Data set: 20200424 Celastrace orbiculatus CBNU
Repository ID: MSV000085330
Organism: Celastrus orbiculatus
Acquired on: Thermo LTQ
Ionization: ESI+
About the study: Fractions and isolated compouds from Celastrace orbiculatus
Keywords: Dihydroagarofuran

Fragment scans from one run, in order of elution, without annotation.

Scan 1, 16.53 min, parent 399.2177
158.964 37
175.026 13
177.001 6
189.150 4
199.142 11
217.071 100
235.170 9
277.135 38
281.190 6
339.276 8

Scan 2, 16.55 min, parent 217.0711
108.914 6
130.920 10
132.952 5
145.029 7
147.052 8
157.073 12
159.090 20
161.035 28
173.125 21
175.108 76
189.047 41
199.169 100

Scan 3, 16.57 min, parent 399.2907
159.018 43
175.019 14
177.071 6
189.154 5
199.132 11
217.066 100
235.163 10
277.157 47
281.233 6
339.249 9

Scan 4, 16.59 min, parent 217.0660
94.940 5
120.896 4
130.971 8
143.003 8
145.075 9
147.105 14
156.954 11
159.071 18
160.976 31
171.082 5
173.004 24
175.055 71
189.227 40
199.067 100

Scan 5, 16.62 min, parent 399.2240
159.012 42
175.079 14
176.987 8
189.188 5
199.072 10
217.096 100
235.200 10
277.097 47
281.178 6
339.126 9

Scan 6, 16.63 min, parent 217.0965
108.964 4
130.960 13
133.033 6
143.065 5
145.086 8
147.036 14
157.027 13
159.037 25
161.051 33
171.145 4
173.035 34
175.080 79
189.180 51
199.127 100

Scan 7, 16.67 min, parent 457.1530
157.057 14
173.067 9
175.087 14
197.113 15
205.070 13
215.158 100
217.122 12
233.060 22
274.985 12
279.131 35
293.113 22
337.250 18
397.172 36
415.187 11

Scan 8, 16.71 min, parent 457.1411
156.909 15
175.032 14
197.119 12
205.075 16
215.184 100
217.096 13
233.146 28
275.109 17
279.179 33
293.104 20
335.057 10
337.294 20
397.200 36
415.315 9

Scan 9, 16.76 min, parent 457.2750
157.039 14
172.986 8
175.078 14
197.043 13
205.040 13
215.169 100
217.097 12
233.073 24
275.022 12
279.169 27
293.184 22
337.252 17
397.197 33
415.186 10

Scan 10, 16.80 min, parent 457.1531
157.066 14
175.064 13
197.057 14
205.058 12
215.109 100
217.032 14
233.070 27
275.036 12
279.207 33
293.149 20
335.187 9
337.272 17
397.158 32
415.144 11

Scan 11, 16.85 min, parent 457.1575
156.941 15
173.091 11
175.077 14
197.046 13
205.026 13
215.121 100
217.081 13
233.140 20
275.053 14
279.173 28
293.075 23
335.102 13
337.236 19
397.184 27

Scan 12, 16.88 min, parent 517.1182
215.081 9
233.141 5
335.318 11
349.276 10
395.209 4
397.235 8
457.248 100
499.218 35

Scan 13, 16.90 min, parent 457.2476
157.028 11
173.099 8
175.029 15
197.130 12
205.110 12
215.158 100
217.154 11
233.100 19
275.188 7
279.162 27
293.195 22
337.248 16
397.120 32
415.148 9

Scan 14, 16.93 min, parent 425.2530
130.945 5
159.048 15
173.099 8
175.006 12
189.147 10
199.131 12
217.085 100
259.082 4
277.097 51
365.117 15
407.241 12

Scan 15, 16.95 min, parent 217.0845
118.981 5
131.001 6
133.050 6
134.912 5
143.045 5
145.033 12
146.990 16
157.074 19
158.944 66
160.954 22
173.097 49
175.069 100
189.158 57
199.148 71

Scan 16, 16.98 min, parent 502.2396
277.141 27
425.240 100
467.154 9
484.154 7
485.065 34

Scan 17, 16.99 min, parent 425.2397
130.992 6
158.992 16
173.090 8
175.011 12
189.073 13
199.137 12
217.159 100
259.021 4
277.106 54
365.212 19
407.237 16

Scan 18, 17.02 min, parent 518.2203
156.987 44
159.050 16
160.971 21
175.098 7
199.016 52
202.996 22
217.098 75
259.151 100
277.173 56
295.108 10
319.082 8
337.180 38
363.036 22
423.101 35

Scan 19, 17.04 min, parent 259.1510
175.028 23
189.047 7
199.154 10
202.987 78
217.137 100

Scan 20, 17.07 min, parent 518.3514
157.062 43
159.038 22
160.965 25
199.018 55
203.068 22
217.170 77
235.144 6
259.105 100
277.187 53
295.195 10
319.018 12
337.212 40
363.111 18
423.065 34

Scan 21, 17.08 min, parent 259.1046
175.031 16
189.019 6
199.156 12
203.048 71
217.171 100
241.250 4

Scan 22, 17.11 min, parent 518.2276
156.963 43
158.964 19
161.020 21
199.037 52
203.033 20
217.179 72
235.194 7
259.125 100
277.142 53
295.246 11
318.954 10
337.224 40
363.056 23
423.181 33

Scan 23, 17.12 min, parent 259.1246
161.051 4
175.004 16
189.050 7
199.178 9
203.094 86
217.140 100

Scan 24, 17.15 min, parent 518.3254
157.050 40
159.034 17
161.083 23
199.125 54
202.998 25
217.149 79
259.054 100
277.180 49
295.182 11
319.089 10
337.209 50
363.032 20
423.178 31
458.275 9

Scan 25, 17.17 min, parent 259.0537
161.099 5
175.066 21
188.939 9
199.171 14
203.005 77
217.128 100

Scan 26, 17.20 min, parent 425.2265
130.872 22
157.031 4
158.998 38
175.066 27
177.045 4
189.079 6
199.095 16
217.085 100
235.174 7
277.105 34
307.183 4
365.285 4

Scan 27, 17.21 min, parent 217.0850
118.982 4
130.976 14
145.012 7
147.065 18
157.046 15
159.052 27
161.057 20
173.080 28
175.051 100
189.052 28
199.152 84

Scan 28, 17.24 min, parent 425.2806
130.979 25
157.051 4
158.958 34
175.085 27
177.084 4
189.183 8
199.077 12
217.189 100
235.121 10
277.108 33
307.254 4
365.226 6

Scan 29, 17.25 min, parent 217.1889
108.898 4
131.038 10
145.017 9
146.979 9
156.958 13
159.100 18
161.054 29
173.087 36
175.059 100
189.135 25
199.147 77

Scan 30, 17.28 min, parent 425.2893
130.870 23
157.065 6
158.974 34
174.974 27
176.968 5
189.087 8
199.171 13
217.075 100
235.196 7
277.086 34
307.237 5
365.313 6
